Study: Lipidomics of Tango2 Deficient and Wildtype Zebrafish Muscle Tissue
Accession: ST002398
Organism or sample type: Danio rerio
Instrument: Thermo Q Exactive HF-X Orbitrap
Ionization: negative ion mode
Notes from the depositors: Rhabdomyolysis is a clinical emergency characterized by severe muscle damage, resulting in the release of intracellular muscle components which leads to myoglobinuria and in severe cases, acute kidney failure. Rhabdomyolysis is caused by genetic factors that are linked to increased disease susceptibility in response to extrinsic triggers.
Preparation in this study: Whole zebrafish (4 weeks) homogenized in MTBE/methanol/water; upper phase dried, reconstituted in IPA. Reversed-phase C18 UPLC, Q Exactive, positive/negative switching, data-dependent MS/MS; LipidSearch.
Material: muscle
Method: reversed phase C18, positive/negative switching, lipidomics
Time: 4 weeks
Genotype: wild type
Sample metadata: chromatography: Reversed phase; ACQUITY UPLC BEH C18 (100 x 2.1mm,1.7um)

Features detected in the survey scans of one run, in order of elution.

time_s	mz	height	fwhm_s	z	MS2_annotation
66	539.1400	2.3e7	4	-
67	237.0918	3.3e7	5	1
67	377.0867	2.8e7	4	1
67	357.0805	1.0e7	4	-
67	201.8020	7.6e6	4	-
70	267.0742	7.1e7	8	1
70	294.0853	8.2e6	6	-
73	531.3011	2.0e9	8	1
73	1101.5656	1.1e8	6	1
73	1085.5917	6.8e7	6	1
73	631.3480	5.7e7	8	1
73	599.2891	4.6e7	8	1
73	615.2627	4.6e7	8	1
73	534.3016	2.7e7	8	1
73	1194.6793	2.4e7	6	1
73	605.2343	2.3e7	9	1
73	529.2854	2.2e7	11	1
73	589.2604	2.2e7	10	1
73	583.3481	1.7e7	6	1
73	678.2983	1.4e7	8	1
73	694.2725	1.4e7	9	1
73	684.3529	9.7e6	8	1
73	531.5172	8.7e6	10	-
73	700.3264	8.3e6	8	1
73	1655.8546	8.2e6	4	1
73	1180.6890	7.8e6	5	1
73	821.3662	6.9e6	8	1
73	837.3395	6.9e6	9	1
75	1063.6101	7.2e7	5	1
75	668.4014	9.5e6	6	1
75	498.2907	8.1e6	6	1
76	354.1390	5.0e7	8	1
76	597.3639	8.8e6	10	1
77	515.3061	6.0e7	10	1
77	645.3636	1.7e7	12	1
77	759.3567	9.9e6	8	1
109	265.1486	1.6e7	15	1
109	560.3009	6.9e6	11	1	LPC 18:4, C26H46NO7P [M+HCOO]-
119	643.2909	7.0e6	14	1	LPI 22:6, C31H49O12P [M-H]-
120	586.3167	1.7e7	14	1	LPC 20:5, C28H48NO7P [M+HCOO]-
120	311.1694	1.5e7	18	1
120	526.2953	1.2e7	14	1	C27H45NO7P-
124	562.3166	3.1e7	14	1	LPC 18:3, C26H48NO7P [M+HCOO]-
124	502.2953	2.3e7	15	1	C25H45NO7P-
125	619.2907	1.2e7	15	1	LPI 20:4, C29H49O12P [M-H]-
127	498.2640	8.7e6	13	1	LPE 20:5, C25H42NO7P [M-H]-
128	568.2697	1.1e7	23	1
131	474.2637	7.2e6	16	1	LPE 18:3, C23H42NO7P [M-H]-
136	612.3324	7.2e7	13	1
136	552.3112	4.6e7	13	1	C29H47NO7P-
137	327.2337	9.4e6	16	1
140	325.1850	2.0e7	41	-
144	524.2795	4.9e7	15	1	LPE 22:6, C27H44NO7P [M-H]-
144	293.1799	8.0e6	16	1
145	588.3324	7.6e6	16	-	LPC 20:4, C28H50NO7P [M+HCOO]-
152	564.3322	2.7e7	15	1	LPC 18:2, C26H50NO7P [M+HCOO]-
152	504.3109	2.2e7	16	1	C25H47NO7P-
154	500.2796	9.6e6	15	1
167	339.2006	7.6e6	26	1
180	526.2952	7.1e6	14	1	LPE 22:5, C27H46NO7P [M-H]-
181	473.2837	1.4e8	15	1
195	566.3478	4.5e7	17	1	LPC 18:1, C26H52NO7P [M+HCOO]-
195	506.3262	3.4e7	27	1
199	281.2492	8.3e6	20	-
200	671.2696	2.1e7	16	1
201	681.2982	2.5e7	17	1
203	480.3107	4.2e7	15	1
203	540.3321	3.8e7	16	1
209	513.3702	1.7e7	15	1
209	573.3918	1.5e7	15	1
213	452.2793	1.3e7	15	1	LPE 16:0, C21H44NO7P [M-H]-
219	478.2950	1.6e7	28	1	LPE 18:1, C23H46NO7P [M-H]-
220	485.3390	3.8e7	15	1
227	301.2180	1.3e7	11	1
227	494.3265	7.7e6	18	1	C24H49NO7P-
227	554.3478	7.3e6	17	1
232	478.1358	1.0e7	13	1
241	438.0599	1.1e7	11	1
241	599.3220	1.0e7	16	1	LPI 18:0, C27H53O12P [M-H]-
241	265.1485	9.7e6	13	1
241	436.2843	7.0e6	11	1
258	327.2338	6.0e7	10	1	C22H31O2-
258	488.0758	2.7e7	10	1
258	619.2978	9.9e6	11	1
258	492.0693	7.5e6	10	1
269	815.5167	1.6e7	18	1
279	454.1358	1.0e7	14	-
279	303.2336	8.8e6	11	1
282	508.3420	1.7e7	12	1	C25H51NO7P-
283	568.3635	1.6e7	12	1
286	791.5163	7.7e7	11	1
293	480.1514	1.7e7	12	1
294	635.2927	2.0e7	8	1
295	480.3107	4.1e7	12	1
295	265.1485	1.0e7	12	1
295	769.5320	7.9e6	15	1
297	841.5322	3.7e7	16	1
298	440.0755	8.9e6	12	-
298	442.0724	8.1e6	12	-
315	817.5320	8.3e6	18	1
319	767.5162	1.2e7	16	1
330	464.3156	9.8e6	11	1
331	793.5320	4.5e7	13	1
357	416.0757	2.2e7	10	1
357	355.1592	9.4e6	10	1
362	265.1486	1.5e7	15	1
364	281.2493	7.1e6	10	1
365	442.0913	2.5e7	11	1
365	381.1749	9.9e6	10	1
365	446.0849	7.3e6	11	1
375	465.3054	9.9e6	11	1
379	769.5318	1.5e8	12	1
383	795.5475	1.5e8	11	1
401	783.5478	2.1e7	18	1
406	509.3317	1.1e7	8	1
423	493.3369	1.2e7	8	1
427	877.4897	9.8e6	8	1	PI 38:8, C47H75O13P [M-H]-
433	844.5163	9.9e6	8	1
435	853.4900	1.2e7	8	1
439	1026.3473	8.5e6	5	1
441	797.5632	1.1e8	8	1
442	865.5052	2.4e8	8	1
442	444.1069	2.0e7	7	1
443	265.1485	1.6e7	8	1
443	590.4475	1.6e7	7	1	C32H64NO6S-
443	383.1906	1.5e7	7	1
443	860.5684	8.3e6	9	1
445	820.5163	5.4e7	8	1
445	760.4946	2.7e7	8	1	C43H72NO8P [M-H]-
445	605.4076	2.0e7	7	1
453	903.5058	1.4e7	8	1	PI 40:9, C49H77O13P [M-H]-
458	870.5316	3.9e7	8	1
458	810.5109	1.6e7	8	1
468	929.5214	1.4e7	7	1	PI 42:10, C51H79O13P [M-H]-
469	846.5321	1.3e8	8	1	C46H76NO8P [M+HCOO]-
469	786.5105	5.3e7	8	1	C45H74NO8P [M-H]-
473	782.4787	1.5e7	8	1	PE 40:10, C45H70NO8P [M-H]-
477	878.5004	2.0e8	16	1
477	791.4682	2.2e7	16	1	PA 44:12, C47H69O8P [M-H]-
477	614.4476	1.9e7	8	1
478	822.5318	1.7e8	7	1
478	762.5102	8.0e7	7	1
478	867.5209	2.5e7	7	1	PG 44:11, C50H77O10P [M-H]-
478	1656.0325	9.1e6	9	1
478	483.4430	7.5e6	8	1
478	796.5160	7.4e6	12	1	PC 34:5, C42H74NO8P [M+HCOO]-
480	855.5054	2.1e7	8	1	PI 36:5, C45H77O13P [M-H]-
481	896.5473	8.0e7	8	1
481	836.5261	3.2e7	8	1
484	758.4788	3.8e7	7	1
485	905.5212	1.9e7	8	1	PI 40:8, C49H79O13P [M-H]-
493	872.5473	2.7e8	8	1	C48H78NO8P [M+HCOO]-
493	812.5263	1.0e8	8	1
493	1700.0952	1.5e7	7	1
494	734.4787	1.0e7	8	1	PE 36:6, C41H70NO8P [M-H]-
494	1636.0410	8.5e6	7	1
496	808.4947	1.0e8	7	1
496	848.5474	3.6e7	7	1
496	905.5210	2.8e7	8	1	PI 40:8, C49H79O13P [M-H]-
496	788.5259	1.6e7	8	1
497	616.4634	1.0e7	8	1
497	796.5171	8.7e6	8	1
497	862.5851	8.6e6	7	1
498	628.4633	1.1e8	8	1
498	855.5054	1.8e7	9	1	PI 36:5, C45H77O13P [M-H]-
504	922.5632	3.2e8	7	1
504	1800.1262	1.6e7	7	1
505	862.5420	1.0e8	7	1
506	772.5159	1.2e7	9	1	PC 32:3, C40H74NO8P [M+HCOO]-
506	1662.0592	9.4e6	5	1
506	618.4789	9.2e6	8	1
508	931.5366	1.0e7	8	1	PI 42:9, C51H81O13P [M-H]-
509	784.4945	1.8e8	7	1	PE 40:9, C45H72NO8P [M-H]-
509	898.5631	8.4e7	7	1
509	838.5424	3.1e7	7	1
510	902.5574	1.1e7	6	1
511	798.5316	5.0e7	8	1
511	738.5102	2.4e7	9	1	C41H74NO8P [M-H]-
513	848.5474	1.6e8	8	1	C46H78NO8P [M+HCOO]-
513	788.5261	6.6e7	6	1	C45H76NO8P [M-H]-
513	874.5624	2.1e7	8	1
513	814.5413	8.7e6	6	1
515	855.5054	1.0e8	7	1	PI 36:5, C45H77O13P [M-H]-
515	1638.0582	7.8e6	7	1
517	906.5309	1.1e7	15	-
518	834.5108	6.7e8	6	1
518	881.5210	1.9e8	8	1	PI 38:6, C47H79O13P [M-H]-
518	1670.0268	3.1e7	5	1
521	822.5330	2.7e7	8	1
521	1614.0566	2.6e7	6	1
521	762.5067	1.2e7	14	1
521	838.5429	1.1e7	6	1
522	824.5475	2.6e8	6	1
522	764.5259	1.2e8	6	1
522	898.5631	3.7e7	6	1
522	1604.0936	1.3e7	6	1
523	810.5101	1.1e8	8	1	C47H74NO8P [M-H]-
523	831.5056	2.1e7	9	1	PI 34:3, C43H77O13P [M-H]-
523	907.5360	1.4e7	17	-	PI 40:7, C49H81O13P [M-H]-
523	1590.0576	8.9e6	8	1
524	848.5475	1.0e8	10	1	C46H78NO8P [M+HCOO]-
524	788.5260	4.3e7	10	1
524	924.5786	3.4e7	7	1
524	864.5570	1.1e7	7	1
524	1628.0931	7.0e6	6	1
526	916.5744	8.6e6	6	1
527	857.5210	1.3e8	8	1	PI 36:4, C45H79O13P [M-H]-
527	760.4944	6.8e7	8	1	PE 38:7, C43H72NO8P [M-H]-
529	836.5499	1.1e7	5	1
534	874.5628	4.0e8	8	1
534	814.5419	1.6e8	8	1
534	810.5097	5.7e7	6	1
534	1704.1269	2.3e7	5	1
534	769.5050	1.2e7	8	1	PG 36:4, C42H75O10P [M-H]-
534	786.5336	9.2e6	6	1
534	768.4998	7.6e6	6	-
536	798.5318	1.2e8	8	1
536	850.5629	5.3e7	9	1	PC 38:6, C46H80NO8P [M+HCOO]-
536	738.5101	5.3e7	8	1	C41H74NO8P [M-H]-
536	659.5152	3.5e7	8	1
536	719.5365	2.8e7	8	1	SM 32:1;O2, C37H75N2O6P [M+HCOO]-
536	1628.0929	1.2e7	6	1
536	726.5099	7.1e6	16	1
536	630.4788	6.8e6	6	1
537	736.4943	2.5e7	7	1	PE 36:5, C41H72NO8P [M-H]-
537	790.5419	2.1e7	9	1
538	881.5211	1.8e8	7	1	PI 38:6, C47H79O13P [M-H]-
538	836.5242	9.2e7	7	1	PE 44:11, C49H76NO8P [M-H]-
538	904.5738	7.0e6	6	1
539	907.5369	2.6e8	9	1	PI 40:7, C49H81O13P [M-H]-
539	812.5510	2.2e7	21	1
541	950.5941	2.7e7	7	1
541	752.5255	1.0e7	14	1
541	890.5739	9.3e6	6	1
542	804.5572	8.1e6	6	1
543	924.5786	4.4e7	6	1
543	1151.7087	1.7e7	7	1
544	869.5210	6.3e7	7	1	PI 37:5, C46H79O13P [M-H]-
544	848.5476	2.6e7	9	1
544	778.5162	2.1e7	6	1
547	900.5787	7.9e7	8	1
547	774.5318	3.1e7	9	1	C41H77NO10P-
547	840.5577	2.9e7	8	1
547	714.5099	1.7e7	6	1
549	786.5101	3.4e8	8	1	PE 40:8, C45H74NO8P [M-H]-
549	836.5484	6.0e7	8	1
549	1574.0263	7.6e6	6	1
549	1578.0575	7.1e6	6	1
551	762.5096	1.7e7	9	1
551	710.4787	1.1e7	8	1
551	1542.0584	7.1e6	5	1
552	806.5002	4.5e7	15	1	PS 38:6, C44H74NO10P [M-H]-
552	876.5781	3.1e7	7	1
552	816.5577	1.2e7	7	1
552	845.5201	1.1e7	7	1
553	857.5210	1.8e8	7	1
553	832.5159	4.0e7	15	-
554	918.5894	2.7e7	6	1
554	808.5523	2.0e7	7	1
554	748.5305	8.9e6	7	1
554	858.5674	8.2e6	6	1
556	883.5365	3.7e8	7	1	PI 38:5, C47H81O13P [M-H]-
556	834.5683	2.1e7	7	1
556	1663.0847	1.3e7	6	1
556	673.5306	7.7e6	7	-
557	824.5473	4.7e8	7	1
557	764.5257	2.1e8	7	1
557	1604.0939	3.1e7	6	1
557	1630.1096	2.3e7	6	1
557	774.5419	8.6e6	7	-
558	850.5629	2.1e8	7	1	C46H80NO8P [M+HCOO]-
558	790.5417	8.5e7	7	1
558	836.5251	5.1e7	6	1	PE 44:11, C49H76NO8P [M-H]-
558	862.5623	1.7e7	9	1
559	930.5891	2.0e7	6	1
559	870.5677	8.1e6	5	1
561	812.5245	8.7e7	6	1	PE 42:9, C47H76NO8P [M-H]-
561	926.5944	7.4e6	10	1
562	833.5202	5.4e7	16	1	PI 34:2, C43H79O13P [M-H]-
563	894.5907	1.6e7	7	1
564	800.5472	5.1e8	7	1	C42H78NO8P [M+HCOO]-
564	1556.0937	4.0e7	6	1
564	744.5001	8.2e6	6	1
564	748.4940	7.9e6	7	1	PE 37:6, C42H72NO8P [M-H]-
566	740.5257	2.5e8	7	1
566	859.5365	1.1e8	7	1	PI 36:3, C45H81O13P [M-H]-
566	895.5369	5.8e7	7	1	PI 39:6, C48H81O13P [M-H]-
566	1582.1096	4.8e7	7	1
566	705.5572	1.8e7	7	1
566	765.5782	1.5e7	7	-
567	826.5628	3.6e8	12	1
567	766.5414	1.6e8	11	1	C43H78NO8P [M-H]-
567	1608.1228	1.9e7	11	1
567	774.5080	1.2e7	10	1	PE 39:7, C44H74NO8P [M-H]-
567	673.5306	7.7e6	7	1
568	902.5943	9.0e6	9	1
568	782.4996	7.9e6	12	-	PS 36:4, C42H74NO10P [M-H]-
569	1665.1000	1.1e7	6	1
569	1518.0574	1.0e7	7	1
569	952.6096	8.9e6	6	1
570	883.5367	7.3e8	6	1	PI 38:5, C47H81O13P [M-H]-
570	736.4946	1.1e8	6	1	PE 36:5, C41H72NO8P [M-H]-
570	1639.0850	6.8e6	6	1
572	762.5095	9.8e7	9	1	PE 38:6, C43H74NO8P [M-H]-
572	872.5403	9.9e6	7	-
572	822.5684	7.5e6	6	1
573	1689.0992	9.6e6	7	1
573	1568.0732	9.4e6	7	1
573	732.5655	7.3e6	7	1
574	944.6048	7.5e7	6	1
574	838.5656	5.4e7	5	1	C46H81NO10P-
574	778.5411	2.3e7	7	1
574	866.5943	1.2e7	6	1
574	788.5487	1.2e7	12	1	PC 33:2, C41H78NO8P [M+HCOO]-
574	885.5876	1.0e7	5	1
574	1750.1651	9.3e6	6	1
574	728.5258	6.9e6	27	1
575	770.5156	1.9e7	11	-
575	1607.1121	9.5e6	6	-
575	1644.1226	8.0e6	7	1
577	850.5629	1.0e9	7	1
577	790.5416	4.3e8	7	1
577	1656.1267	1.2e8	6	1
577	1632.1251	1.3e7	9	1
578	1682.1424	6.7e7	7	1
578	834.5683	2.5e7	6	1
578	774.5475	1.2e7	6	1
578	1640.1305	7.4e6	5	1
579	876.5784	3.1e8	11	1	C48H82NO8P [M+HCOO]-
579	816.5576	1.2e8	11	1
579	1708.1578	1.0e7	7	1
580	859.5367	3.2e8	6	1
580	885.5512	1.4e8	6	1	PI 38:4, C47H83O13P [M-H]-
580	828.5654	8.7e7	6	1
580	795.5226	9.6e6	6	-
580	806.5378	8.6e6	7	1
580	1544.0729	8.2e6	9	1
582	871.5366	5.9e8	5	1	PI 37:4, C46H81O13P [M-H]-
582	738.5102	2.2e8	5	1	PE 36:4, C41H74NO8P [M-H]-
582	771.5205	2.2e8	5	1
582	820.5159	1.5e8	7	1
582	864.5568	1.3e8	6	1
582	712.4943	1.2e8	5	1	PE 34:3, C39H72NO8P [M-H]-
582	897.5521	6.2e7	5	1	PI 39:5, C48H83O13P [M-H]-
582	847.5365	6.0e7	6	1	PI 35:2, C44H81O13P [M-H]-
582	797.5361	2.9e7	6	1	PG 38:4, C44H79O10P [M-H]-
582	806.5007	2.4e7	6	1
582	832.5158	2.4e7	7	1
582	732.5002	2.3e7	5	1
582	758.4994	1.7e7	7	1
582	782.5000	1.3e7	7	1
582	733.4825	1.0e7	6	1
582	265.1484	8.2e6	6	-
582	724.4944	8.2e6	6	1
582	857.5206	8.0e6	5	1
582	846.5308	7.3e6	6	-
583	808.5156	9.3e7	7	1
583	869.5574	2.2e7	6	1
583	843.5402	2.0e7	5	1
583	796.5268	1.5e7	7	-
583	721.4806	1.0e7	7	1
584	740.5488	5.3e8	5	1
584	814.5646	8.3e7	7	1	PC 35:3, C43H80NO8P [M+HCOO]-
584	754.5415	4.6e7	7	1	C42H78NO8P [M-H]-
584	739.5440	2.3e7	4	-
584	839.5673	2.0e7	6	-
584	778.5413	1.7e7	6	1
584	822.5694	9.4e6	7	1
585	902.5943	3.0e7	6	1
585	842.5738	1.1e7	6	1
585	719.5721	1.0e7	6	1
585	882.5916	9.8e6	6	1
585	779.5944	9.5e6	6	1
586	856.5517	3.0e7	7	1
588	702.5105	7.1e6	7	1
589	810.5677	3.7e7	7	1
589	920.6058	8.7e6	6	1
589	837.5870	7.1e6	6	-
590	909.5525	6.9e8	6	1	PI 40:6, C49H83O13P [M-H]-
590	750.5355	5.8e7	6	1
590	690.5099	3.4e7	7	1
590	935.5686	1.7e7	6	1	PI 42:7, C51H85O13P [M-H]-
590	561.4570	1.2e7	6	1
590	1468.0405	1.1e7	5	1
591	762.5100	6.5e8	8	1
591	1526.0257	2.3e7	6	1
592	788.5256	4.5e8	10	1
592	1552.0416	2.7e7	6	1
592	1570.0863	2.7e7	6	1
592	1494.0566	2.1e7	7	1
592	1544.0738	1.8e7	6	1
592	1578.0569	9.3e6	6	1
592	1558.0964	7.7e6	10	1
594	826.5630	1.4e8	7	1
594	776.5471	1.3e8	11	1
594	716.5256	6.4e7	11	1
594	766.5420	5.7e7	7	1
594	1520.0733	2.0e7	6	1
594	1596.1109	1.9e7	7	1
594	1608.1061	1.8e7	6	1
